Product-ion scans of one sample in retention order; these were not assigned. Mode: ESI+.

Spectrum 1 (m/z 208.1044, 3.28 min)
55.0792 12
57.0352 12
84.9966 12
94.0464 12
113.0075 12
123.0673 12
126.0299 12
136.0803 12
142.0160 10
143.1202 10
144.9603 10
145.8789 10
147.0831 10
147.8887 10
148.0836 12
150.0396 10
150.1705 10
152.0241 10
165.1551 12
178.0997 12
192.1438 36
193.1522 100

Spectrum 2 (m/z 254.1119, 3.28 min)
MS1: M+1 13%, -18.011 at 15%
59.0523 3
88.0753 6
91.0545 9
98.9776 3
109.0684 3
119.0547 12
121.1060 3
123.0501 9
128.0686 3
136.0803 100
147.0473 7
154.9999 3
165.0594 6
208.1782 4
220.1343 3

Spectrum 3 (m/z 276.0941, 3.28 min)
52.9168 33
81.0478 33
86.0116 33
97.0174 33
98.9762 67
110.1056 67
112.0667 33
121.1030 33
128.1100 33
129.0949 33
132.0094 33
135.0821 33
136.0885 100
139.0091 33
155.1364 33
174.1328 33
175.1784 33
213.1101 33
230.1480 33
231.1404 33
233.1575 33
259.1332 33

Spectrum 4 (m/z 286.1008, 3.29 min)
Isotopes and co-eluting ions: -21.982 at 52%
46.0721 50
55.0552 50
56.0461 50
59.0599 100
102.9726 50
111.0692 50
112.0504 50
119.0900 50
123.0953 50
136.0704 100
137.0509 50
139.9203 50
143.0395 50
156.9710 100
160.0052 50
164.1471 50
166.0486 100
181.1434 50
182.0544 50
191.1438 50
197.0645 50
210.0295 50

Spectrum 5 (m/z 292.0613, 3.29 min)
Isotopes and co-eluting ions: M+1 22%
98.9804 50
112.0608 50
152.0397 50
157.0467 100
165.1118 50
172.1891 50
187.9185 43
189.0376 43
190.0727 43
190.2413 43
190.9553 43
192.9296 43
193.8795 43
196.0774 43
197.1060 43
198.0878 50
200.9045 43
223.2143 50
225.0553 50
241.9930 50
264.9914 50
277.7960 50

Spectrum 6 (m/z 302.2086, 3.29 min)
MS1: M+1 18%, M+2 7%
44.0496 13
62.0507 13
72.0832 26
76.0426 13
85.0329 26
86.0963 52
97.9916 13
98.9748 39
99.0853 13
117.9792 13
136.0672 26
141.0446 13
145.0551 26
148.0477 13
151.0553 13
156.9569 13
162.0758 26
162.9178 13
172.9553 13
181.8383 13
202.1134 100
260.9666 26

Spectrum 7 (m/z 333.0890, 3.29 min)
59.0599 100
86.0989 25
98.9916 25
115.9955 25
116.8933 25
119.0854 25
128.0814 25
173.1365 25
174.0308 50
174.1420 25
192.0366 25
200.1840 25
204.0381 25
213.1019 25
214.9337 25
220.0405 25
230.0606 25
232.8915 25
264.7215 25
272.9173 25
280.8258 25
307.2334 25

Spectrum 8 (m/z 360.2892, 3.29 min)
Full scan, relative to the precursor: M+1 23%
60.0828 14
70.0667 14
77.8933 14
85.0316 100
97.0756 14
150.0620 28
163.1493 28
171.1230 14
172.9442 14
177.0809 14
181.1605 14
183.1483 14
196.9462 42
214.9605 56
234.9076 14
247.1026 14
254.2629 14
257.9491 14
258.9567 14
275.1600 14
283.2166 14
360.2871 42

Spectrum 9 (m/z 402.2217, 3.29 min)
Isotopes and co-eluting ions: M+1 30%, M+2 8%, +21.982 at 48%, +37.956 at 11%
69.0972 8
70.0738 8
86.1002 100
98.9245 8
101.9129 8
116.0712 56
136.0721 8
146.0724 16
163.9347 8
174.0623 24
214.9564 8
229.1662 16
256.7339 8
256.9704 16
300.9644 8
301.9087 8
303.0477 8
309.2838 8
360.2578 8
364.1252 8
367.8058 8
373.2948 16

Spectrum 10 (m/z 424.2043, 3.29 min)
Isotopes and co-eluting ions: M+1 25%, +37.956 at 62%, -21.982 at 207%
86.1002 20
101.0606 20
108.1472 20
116.0742 20
134.8241 20
136.0639 40
138.0596 20
151.9323 20
170.9245 20
190.9262 20
206.9512 20
207.1635 20
214.0569 20
240.9927 40
248.9019 20
255.0209 20
259.0178 20
281.1321 20
290.1888 20
297.9464 20
298.9175 20
327.1469 100

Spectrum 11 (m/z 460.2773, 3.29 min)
49.0039 33
59.0610 100
66.9667 33
86.0989 33
131.8996 33
147.0473 33
153.1438 33
153.8961 33
246.0125 33
247.9295 33
256.9749 67
260.9734 33
302.1358 33
308.2072 29
309.2789 33
309.9787 29
314.8923 33
322.0550 29
323.2440 29
362.0231 33
382.9909 67
424.2273 33

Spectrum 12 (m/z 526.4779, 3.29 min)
63.9481 100
81.0642 100
91.0209 100
120.0120 100
122.1522 100
141.0780 100
168.8784 100
234.2769 100
256.9771 100
261.0688 100
301.9209 100
342.0172 86
346.9601 86
347.0858 86
362.8873 100
365.9699 100
367.2670 100
397.1124 86
417.9893 100
448.3695 100
474.3545 100
495.4561 100

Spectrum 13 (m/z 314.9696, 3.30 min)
98.9791 100
154.9545 33
185.7825 33
201.1179 29
203.7834 29
203.9379 29
205.8570 29
206.0527 29
208.2433 29
208.8582 29
210.8268 29
211.7911 29
214.9731 29
222.2330 33
232.9303 100
239.9643 33
254.9471 33
256.9774 100
264.7995 33
265.2090 33
296.9626 33
298.1068 67

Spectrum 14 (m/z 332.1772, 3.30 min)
48.0221 14
60.0436 14
86.1003 100
87.0562 14
91.0532 14
97.0161 41
98.9791 27
132.1031 14
137.1004 14
141.0748 27
154.1299 27
169.0685 14
171.1563 27
173.1348 55
189.0416 27
195.0889 14
201.1358 27
205.9317 14
212.1144 41
221.0404 14
229.1642 14
315.1445 27

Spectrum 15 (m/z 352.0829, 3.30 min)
46.9164 100
66.8898 50
70.0044 50
86.0977 50
88.0516 50
109.1023 50
140.0734 50
152.9267 50
169.0886 50
174.0273 50
213.9235 50
215.8642 50
229.1621 50
232.9282 100
234.2965 50
247.1183 50
279.0930 50
293.2230 50
304.9568 50
307.9337 50
308.2272 50
334.1132 50

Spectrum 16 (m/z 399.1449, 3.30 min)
98.9791 13
136.0640 9
154.0741 4
158.8077 4
166.1139 4
172.8575 4
180.9829 13
183.0039 4
214.9690 9
243.0985 13
256.9774 100
274.9925 9
279.1024 17
296.0309 9
296.9674 9
340.9294 13
356.1381 9
377.1527 9
377.2810 9
382.1144 9
382.3452 9
399.1458 38

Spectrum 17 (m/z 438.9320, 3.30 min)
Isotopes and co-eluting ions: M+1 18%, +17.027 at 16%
51.0314 33
58.9930 33
72.0594 33
81.0706 33
121.0690 33
125.1135 33
138.9728 33
142.0664 33
149.8677 33
153.8317 33
199.1655 33
214.9628 33
245.1956 33
249.9320 67
254.8730 33
256.9549 33
260.9601 33
268.8743 33
280.9910 33
286.8970 33
312.9354 100
356.9740 67

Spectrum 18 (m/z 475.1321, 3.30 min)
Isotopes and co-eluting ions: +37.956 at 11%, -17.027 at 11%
59.0589 40
140.0118 20
141.0615 20
167.0862 40
170.0072 20
175.0354 20
183.1979 20
197.0529 20
214.9648 20
217.0406 20
235.0242 20
245.0680 20
256.9729 100
297.8812 40
312.9205 40
341.0825 60
355.0806 80
362.0582 40
379.0711 40
385.0595 40
414.9439 40
415.1099 40

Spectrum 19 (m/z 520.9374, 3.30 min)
78.0274 100
143.1489 50
146.8958 50
149.8075 50
180.0859 50
192.8030 50
197.1792 50
203.9459 50
204.9446 50
208.8156 50
213.8803 50
219.8864 50
244.1646 50
260.7467 50
261.0622 50
267.7900 50
271.7556 50
307.3420 50
310.2413 50
362.9492 100
394.9537 100
453.9641 100

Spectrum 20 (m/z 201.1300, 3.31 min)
49.9579 16
55.9831 16
59.9369 16
83.0054 16
98.9777 100
99.9814 78
111.0086 16
126.0285 13
126.9801 13
128.9769 16
130.0132 13
130.1559 13
133.9770 13
135.8674 13
140.9163 13
141.0431 31
141.9877 13
144.9165 13
145.1399 13
146.9538 16
147.8512 13
152.9701 13

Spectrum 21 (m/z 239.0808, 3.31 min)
71.9557 4
80.9466 4
98.9777 100

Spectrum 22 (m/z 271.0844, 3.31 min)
97.9945 33
98.9777 100
124.9956 67
136.0640 33
137.0691 33
152.0069 67
159.9076 29
164.8177 33
167.0408 29
168.8785 29
170.0256 29
173.8048 29
175.1061 29
176.1024 29
176.8642 29
180.9545 33
182.0394 29
183.9939 29
186.0488 29
191.8480 29
192.7874 29
254.1130 33

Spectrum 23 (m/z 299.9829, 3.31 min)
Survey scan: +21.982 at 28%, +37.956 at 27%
43.0591 20
63.0623 20
74.0619 20
89.0634 20
95.0837 20
98.9847 20
100.9731 20
111.0190 20
118.0541 20
132.0240 20
136.0640 40
137.0642 20
154.9423 40
170.0512 20
172.9499 20
192.8576 20
196.9503 60
198.9811 40
214.9690 100
215.9550 20
216.9599 20
232.9711 20

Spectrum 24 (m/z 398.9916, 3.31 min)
59.0589 11
71.0880 22
73.8975 11
85.9243 11
98.9791 11
101.0621 11
129.0583 11
134.8308 11
144.1072 11
149.0258 11
153.1718 11
155.1400 11
161.1309 22
172.9407 11
180.9810 11
199.2329 11
214.9545 22
256.9774 100
270.0509 11
274.9901 22
340.9190 22
382.3342 22

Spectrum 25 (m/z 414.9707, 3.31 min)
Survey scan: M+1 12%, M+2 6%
47.9082 6
81.0466 6
86.0938 6
98.9735 6
117.0424 6
122.0778 12
136.0607 6
139.1021 6
144.0516 18
167.0989 6
192.0797 6
202.2475 6
205.8732 6
214.9710 6
215.9633 6
230.0544 6
238.1087 6
256.9706 100
265.1266 12
283.1388 30
286.0431 24
325.0661 45

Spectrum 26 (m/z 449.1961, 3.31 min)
54.0278 50
70.9684 50
82.9401 50
84.0123 50
101.8974 50
117.9503 50
121.0520 50
127.1179 50
134.9940 50
147.9692 50
149.0293 50
150.0226 50
151.0330 50
154.0444 50
175.8004 50
183.9633 50
186.1102 50
225.1778 100
256.9774 100
321.8864 100
325.0636 100
391.0504 100

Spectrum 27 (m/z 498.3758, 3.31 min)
104.1096 67
134.0779 33
141.1650 33
166.1012 33
176.8324 33
184.0797 67
184.8775 33
188.0748 33
198.1869 33
198.8582 33
205.1418 33
210.8575 33
216.8958 33
227.1836 33
252.7281 67
275.1323 33
285.9338 33
289.9521 33
290.0933 33
317.2186 33
486.2745 67
498.3701 100

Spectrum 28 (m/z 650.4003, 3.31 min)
89.0607 50
133.0871 100
134.9662 25
142.1200 25
150.1345 25
160.0409 25
165.9256 25
174.0606 25
177.1222 50
184.0758 50
186.0527 25
252.2302 25
265.1175 50
268.0063 25
269.1348 25
275.0647 25
287.1613 50
292.3213 25
307.2509 25
314.2669 25
327.2234 50
498.3889 50

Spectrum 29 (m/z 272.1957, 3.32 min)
54.9865 9
72.1060 9
75.0290 17
85.0291 100
96.0579 9
98.9792 43
111.0812 9
115.0576 9
136.0706 34
144.1006 9
167.0009 9
170.0403 9
172.9537 9
178.1881 9
178.9901 9
181.9978 17
198.1158 9
208.1562 9
211.7666 9
213.1206 9
244.0922 9
254.2162 9

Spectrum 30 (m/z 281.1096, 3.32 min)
40.9606 5
55.0501 5
57.0756 5
65.0407 5
72.0821 10
73.0494 5
80.0401 5
85.0317 10
91.0546 5
98.9792 5
110.0291 5
114.9627 5
118.0893 20
119.0549 15
123.0861 5
136.0821 100
148.0650 10
150.0347 15
151.0331 15
152.0780 15
198.9931 10
222.2142 10

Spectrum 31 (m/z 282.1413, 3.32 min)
40.9156 6
42.9338 6
56.9462 6
59.0535 6
67.0876 6
71.9533 6
73.0278 6
87.8922 6
97.0259 6
98.9764 100
110.0173 6
115.0983 6
116.9907 11
126.0396 6
134.0942 6
136.0624 28
137.0708 11
150.0777 6
151.9186 6
152.0746 11
199.9816 17
240.9974 28

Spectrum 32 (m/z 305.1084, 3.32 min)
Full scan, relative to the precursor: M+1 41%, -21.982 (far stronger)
43.0554 50
44.9657 50
46.0664 100
95.0879 50
98.9820 50
99.9364 50
107.0511 50
115.9125 50
120.0568 50
136.0837 50
139.1419 50
146.9232 50
153.0797 50
167.0082 50
178.9054 50
195.7786 50
206.8100 50
208.1501 50
222.9438 50
223.0467 50
224.8533 50
237.2660 50

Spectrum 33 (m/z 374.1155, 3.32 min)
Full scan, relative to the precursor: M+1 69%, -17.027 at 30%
57.0003 6
71.9056 6
88.0781 6
99.0799 6
111.9598 6
128.0259 6
134.9500 6
136.0657 11
137.0067 6
147.0152 6
155.0141 6
176.0503 6
176.2144 6
188.0459 11
200.0392 28
204.0383 100
206.0266 6
230.0566 11
257.0699 17
259.0815 45
285.0648 22
303.0726 28

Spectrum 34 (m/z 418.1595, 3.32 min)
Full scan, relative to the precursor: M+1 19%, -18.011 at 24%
107.0511 90
120.0861 17
150.0588 100
152.0746 17
166.0904 50
179.2082 17
185.9665 17
200.0312 17
204.0303 17
217.0615 17
225.0830 17
226.9550 17
250.9463 17
256.9730 17
259.0951 33
261.0555 17
269.0911 17
276.9701 17
285.0601 33
290.2706 17
303.0800 33
325.0587 33

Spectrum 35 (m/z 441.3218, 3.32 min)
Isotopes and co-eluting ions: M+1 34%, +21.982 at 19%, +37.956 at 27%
52.9332 100
70.0703 50
89.9823 50
107.0525 100
124.0469 50
130.0758 50
144.0904 50
145.1586 50
166.0886 100
169.1417 50
169.8901 50
183.1561 50
197.1398 50
207.9271 50
211.1515 50
213.1801 50
213.8434 50
229.1686 100
231.1707 50
250.0677 50
256.7635 50
256.9730 50

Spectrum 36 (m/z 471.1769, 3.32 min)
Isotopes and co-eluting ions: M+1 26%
51.9562 5
61.0420 5
66.9093 5
84.9061 5
97.0106 5
126.9516 5
139.1502 5
152.9354 5
177.0830 5
187.9824 5
200.7833 5
231.1173 5
234.2149 5
238.1045 5
260.9466 5
281.7714 5
285.9506 5
299.0856 5
313.6620 5
313.9009 5
396.9842 9
471.1803 100

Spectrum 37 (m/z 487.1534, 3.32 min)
67.9410 50
78.0808 50
103.9290 50
107.0540 50
118.8909 50
139.0607 50
177.0344 50
185.9933 50
228.0552 100
237.2573 50
253.2245 50
267.0731 50
275.2980 50
292.7348 50
299.3068 50
302.2218 50
309.9990 50
314.7855 50
326.6849 50
329.1280 50
347.2670 50
471.1711 100

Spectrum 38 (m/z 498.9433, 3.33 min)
59.0600 33
99.1246 33
104.1110 33
105.1100 67
184.0778 33
205.0755 33
206.7635 33
227.8896 33
258.9797 33
291.8890 33
292.2830 33
303.9957 33
319.2696 33
325.2538 33
328.8526 33
364.2116 67
370.8772 33
394.9259 33
410.8832 33
412.9426 100
413.9513 33
488.8690 67

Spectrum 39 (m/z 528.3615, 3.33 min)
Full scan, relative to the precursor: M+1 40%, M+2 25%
57.0714 100
79.0812 50
101.0593 50
104.1053 50
114.0198 50
117.0789 50
143.0968 50
183.1561 50
203.0419 50
211.1495 50
223.9123 50
234.9575 50
246.0856 50
255.1514 50
264.0021 50
272.1845 50
289.3088 50
318.9959 100
323.6590 50
328.2209 100
330.3376 50
340.7297 50

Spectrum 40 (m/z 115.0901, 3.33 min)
42.0343 5
43.0545 6
44.0497 5
44.9176 5
46.0216 5
46.9799 5
48.9243 5
53.9493 5
55.0574 11
56.9631 6
58.0309 5
61.0629 5
61.9999 5
62.9184 5
64.0359 5
65.0339 5
67.0347 5
68.0186 5
70.0692 100
70.9803 5
73.9386 5
111.1390 6

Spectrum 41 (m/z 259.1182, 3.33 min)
53.0376 13
54.9844 27
75.0862 13
76.0378 13
82.0658 13
98.9750 100
120.0614 13
121.0382 13
139.0872 13
140.0718 13
145.9249 13
154.9389 27
165.0470 13
185.1433 11
187.0182 11
189.0475 11
190.0091 11
190.2358 11
191.2276 11
202.8977 13
208.7669 13
255.7759 13

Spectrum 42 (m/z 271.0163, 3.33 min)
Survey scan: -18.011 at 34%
43.0020 20
56.9663 20
62.9787 20
70.9152 20
72.9606 20
98.9750 20
103.0540 20
103.8660 20
120.0815 40
123.0643 20
124.9941 100
125.9938 20
128.9530 20
137.0626 40
152.0053 80
167.1517 17
169.8150 17
201.1040 20
211.0637 20
221.2369 20
253.1261 20
267.3304 20

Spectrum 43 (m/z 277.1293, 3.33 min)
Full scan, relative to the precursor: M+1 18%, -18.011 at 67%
58.0406 20
60.0371 20
67.9734 20
74.8890 20
76.0415 40
84.0368 20
94.0629 20
97.9236 20
98.9778 100
107.0554 20
119.1040 20
120.0830 60
126.0222 20
136.9228 20
140.0169 20
144.0871 40
149.0242 20
157.0469 40
161.0542 20
167.8938 20
172.0861 20
185.0401 40

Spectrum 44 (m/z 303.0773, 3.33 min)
60.0469 9
62.9842 6
65.9940 3
86.0977 6
91.0546 3
97.9931 6
98.9778 3
102.0606 9
103.0555 6
107.0554 3
120.0845 100
121.0676 3
130.0534 3
131.0441 3
135.8248 3
146.0625 3
148.1505 3
149.0448 3
166.0923 11
200.0392 6
200.9944 6
204.0464 6

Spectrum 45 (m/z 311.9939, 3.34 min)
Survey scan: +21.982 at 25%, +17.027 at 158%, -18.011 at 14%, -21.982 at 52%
42.0370 2
46.0683 2
57.0693 2
60.0447 31
73.0290 2
78.9837 2
93.0515 2
97.0051 2
102.0578 26
107.0554 5
112.0401 7
120.0815 100
124.9988 5
130.0534 7
137.0527 9
149.0671 12
152.0105 18
166.0886 50
172.0824 5
189.1151 5
205.9761 5
253.1328 5

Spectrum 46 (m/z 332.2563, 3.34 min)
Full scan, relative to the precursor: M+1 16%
57.0417 2
58.0695 2
60.0839 9
69.0740 4
71.0857 2
85.0291 100
86.0977 4
97.0702 4
103.0412 4
111.1197 4
120.0815 7
135.1280 4
144.1039 7
145.0553 11
152.0053 9
153.1301 4
159.0310 4
166.0923 4
173.1330 4
199.1993 4
255.1694 4
332.2535 15

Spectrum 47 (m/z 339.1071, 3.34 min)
85.0278 3
98.9764 27
210.0583 4
214.9588 5
256.9775 100
274.9879 4

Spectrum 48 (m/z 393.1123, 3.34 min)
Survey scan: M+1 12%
58.9423 4
67.9815 4
70.0645 4
89.9223 4
92.8835 4
98.9778 18
120.0830 4
147.0135 4
150.0364 4
166.0923 9
200.0511 13
204.0383 22
214.9588 9
230.0630 9
256.9798 37
259.0951 9
263.9998 9
274.9903 9
285.0672 13
303.0775 22
325.0688 9
376.2745 100

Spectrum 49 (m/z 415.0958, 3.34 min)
98.9834 12
122.0763 18
123.0799 12
154.0567 6
157.1368 12
161.0792 6
167.1008 6
177.0044 6
210.1684 12
229.1707 12
256.9753 100
265.1222 12
274.9879 18
278.1361 12
283.1342 45
285.0719 12
286.0409 12
303.0726 12
312.9281 12
325.0637 72
376.2773 12
385.0818 12

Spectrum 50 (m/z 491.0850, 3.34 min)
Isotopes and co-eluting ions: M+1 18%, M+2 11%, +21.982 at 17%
62.9028 16
63.9965 8
113.8473 8
128.1706 8
139.0309 8
140.8630 16
141.9593 8
150.1810 8
175.9720 8
207.0607 8
215.2597 8
228.0509 8
256.9730 24
258.7604 8
265.1245 8
283.1319 8
286.0504 8
294.8884 8
325.0587 8
338.9654 8
340.8621 8
401.0435 100

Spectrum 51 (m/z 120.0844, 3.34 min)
40.9857 21
43.0203 21
44.0552 25
50.0016 21
51.0213 21
52.0210 21
56.0503 21
56.9779 21
58.0651 75
59.0772 25
61.0222 25
61.8926 25
63.8852 21
65.0384 25
65.8889 21
68.0278 21
77.0423 75
85.0316 25
91.0625 25
92.0914 25
102.0974 75
103.0582 100

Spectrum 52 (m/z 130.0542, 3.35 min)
40.9228 21
41.0379 50
42.0333 21
44.0328 21
44.9769 21
51.0213 25
53.0345 25
54.0081 25
56.0503 50
70.0691 100
71.0619 25
71.9950 25
74.1005 25
77.0435 75
83.0515 25
84.0457 25
99.0980 25
102.0492 50
103.0582 75
106.9681 25
111.0056 25
128.0576 75

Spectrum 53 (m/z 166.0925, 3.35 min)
40.0109 5
43.0305 5
50.0165 5
57.0480 5
65.9300 9
67.0922 5
79.0361 5
83.0002 30
84.0006 100
88.0305 9
91.0505 5
93.0609 5
101.0126 14
102.0165 18
103.0582 14
106.0659 9
108.0479 5
109.0553 5
111.0085 23
112.0043 52
120.0813 23
125.0349 14

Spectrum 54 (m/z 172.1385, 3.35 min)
55.0584 50
58.0662 50
59.0751 100
70.9092 50
83.0002 50
84.0019 100
95.0768 50
102.0648 100
111.0100 50
112.0043 100
112.9239 50
118.0770 43
120.0844 43
121.1448 43
121.8542 43
124.0311 43
128.0592 50
132.0676 50
143.0597 50
145.0822 100
153.9851 50
155.0664 100

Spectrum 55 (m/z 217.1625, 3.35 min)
55.0563 12
57.0597 4
72.0844 100
82.0300 8
83.0515 4
98.9749 36
155.0734 4
173.0829 6

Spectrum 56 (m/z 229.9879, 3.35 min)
40.0358 25
46.0359 25
48.0747 21
49.0236 21
72.0820 50
98.9791 100
99.9237 25
106.9667 25
107.1484 25
112.9194 25
114.1023 25
121.9598 25
124.9830 25
126.1310 25
136.1607 25
145.0856 25
157.0820 50
163.0130 25
173.0718 25
185.1125 25
187.1276 25
212.0917 25

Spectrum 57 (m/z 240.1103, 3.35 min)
49.9360 8
69.0727 8
73.0313 16
84.0483 8
89.0660 8
98.0028 8
98.9791 100
99.9855 8
106.9710 8
122.0653 8
124.0499 8
130.0308 8
132.8374 8
138.0977 8
138.9711 8
139.9569 8
146.9213 8
150.0036 8
157.9710 8
180.9676 16
193.1953 8
212.0713 16

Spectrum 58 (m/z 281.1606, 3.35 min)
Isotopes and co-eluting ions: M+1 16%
40.9632 6
61.9401 6
70.0303 6
72.0832 11
84.9151 6
91.0599 17
98.9763 11
118.0708 6
119.0502 23
121.0705 11
123.0486 6
127.0909 6
136.0770 100
149.0275 11
150.0363 6
151.0312 23
152.0762 11
152.9022 6
154.1892 6
156.9711 6
164.0679 6
198.9810 23

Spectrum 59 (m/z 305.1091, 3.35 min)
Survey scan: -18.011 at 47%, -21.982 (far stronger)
80.0878 100
106.0558 100
136.0705 100
151.0329 100
178.9015 100
184.1082 100
184.9577 100
190.9224 100
208.9922 86
209.9461 86
210.1437 86
210.9839 86
211.8176 86
213.0343 86
214.1166 86
216.8004 100
217.0053 86
217.1317 86
218.0936 86
241.0495 100
270.0554 100
305.1064 100

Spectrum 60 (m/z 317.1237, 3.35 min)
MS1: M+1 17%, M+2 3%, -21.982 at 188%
41.9295 11
51.9805 11
98.9749 54
119.1131 22
122.0715 11
134.0713 11
147.0866 60
152.0380 11
154.9300 11
170.0475 100
172.8999 11
188.0708 11
190.9166 32
196.9482 11
204.1646 11
214.9586 22
228.0316 11
229.8476 11
234.0942 11
234.9206 32
256.9727 54
299.1023 32

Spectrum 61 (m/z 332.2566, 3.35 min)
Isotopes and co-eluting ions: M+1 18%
57.0321 5
60.0806 8
69.0715 3
85.0303 100
86.0976 7
107.0902 3
144.1088 5
145.0569 8
153.1369 5
159.0326 14
173.1347 5
212.1122 3
232.9259 3
255.1691 5
273.1752 3
332.2532 20

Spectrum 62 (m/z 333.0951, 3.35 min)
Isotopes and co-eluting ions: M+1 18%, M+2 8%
59.0610 11
60.0795 5
69.0727 5
85.0291 100
86.0350 27
98.9777 5
105.8648 5
121.0071 5
132.0821 5
136.1213 5
144.1088 11
151.1573 5
153.1317 5
159.0361 11
160.0302 5
171.1433 11
176.0408 11
200.0430 11
204.0442 11
212.0467 5
214.9586 5
248.0801 11

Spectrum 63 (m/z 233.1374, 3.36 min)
77.0373 12
79.0511 6
91.0143 6
101.0536 6
103.0511 6
107.0553 6
120.0829 12
147.8136 6
159.1053 6
160.1209 12
168.1833 6
170.1006 25
174.0216 6
181.2021 6
187.1295 100
190.1639 6
200.9703 6
209.2279 6
223.7522 12
224.1497 12
227.7409 12
233.1405 12

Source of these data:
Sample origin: Homo sapiens
Acquired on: ABI Sciex 6600 TripleTOF
Preparation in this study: Cells extracted with acetonitrile:methanol:water 2:2:1 with labeled internal standards, homogenized, sonicated, dried, reconstituted in 50% acetonitrile; HILIC (BEH Amide) UPLC with TripleTOF 6600 IDA, positive mode.
Study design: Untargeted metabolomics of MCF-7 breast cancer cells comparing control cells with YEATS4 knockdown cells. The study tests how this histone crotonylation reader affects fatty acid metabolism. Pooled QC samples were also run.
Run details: genotype: YEATS9 knockdown; material: breast cancer cells; strain: MCF-7; chromatography: Reversed phase; ACQUITY UPLC BEH Amide (100 x 2.1mm,1.7um)
Title: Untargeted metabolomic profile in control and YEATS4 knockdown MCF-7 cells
